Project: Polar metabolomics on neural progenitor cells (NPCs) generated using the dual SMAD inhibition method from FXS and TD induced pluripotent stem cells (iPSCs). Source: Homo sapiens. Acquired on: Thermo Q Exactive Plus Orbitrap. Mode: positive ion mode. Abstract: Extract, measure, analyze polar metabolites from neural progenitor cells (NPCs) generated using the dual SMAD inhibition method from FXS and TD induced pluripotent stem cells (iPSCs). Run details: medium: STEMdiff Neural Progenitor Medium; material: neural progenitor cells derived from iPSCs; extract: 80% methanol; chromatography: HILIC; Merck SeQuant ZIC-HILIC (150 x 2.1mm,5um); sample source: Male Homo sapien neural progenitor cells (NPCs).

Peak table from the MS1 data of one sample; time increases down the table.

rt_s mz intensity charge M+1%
352 138.102 1.2e5 - -
352 164.082 1.2e5 - -
352 188.093 1.1e5 - -
352 197.165 1.0e5 - -
352 543.151 1.0e5 - -
352 124.039 8.2e4 - -
352 196.044 7.3e4 - -
352 137.107 7.0e4 - -
352 94.065 6.8e4 - -
352 164.115 6.5e4 - -
352 184.108 4.2e4 - -
354 521.170 3.3e5 1 20
354 190.107 2.7e5 - -
354 188.176 2.1e5 - -
354 123.067 1.7e5 - -
354 151.098 1.6e5 - -
354 154.097 1.6e5 - -
354 211.069 1.5e5 - -
354 155.081 1.2e5 - -
354 223.118 1.0e5 - -
354 220.118 8.9e4 - -
354 161.092 7.5e4 - -
354 165.091 5.5e4 - -
354 225.196 5.2e4 - -
354 602.337 4.6e4 - -
355 428.275 6.6e4 - -
356 139.050 4.7e5 - -
356 128.107 1.1e5 - -
356 187.097 5.2e4 - -
356 494.157 5.2e4 - -
356 108.045 5.0e4 - -
358 106.050 3.5e5 - -
358 205.082 2.3e5 - -
358 227.064 2.1e5 - -
358 192.024 1.9e5 - -
358 354.078 1.1e5 - -
358 186.221 7.4e4 - -
359 138.055 4.1e5 - -
359 166.086 2.4e5 - -
359 482.191 1.5e5 - -
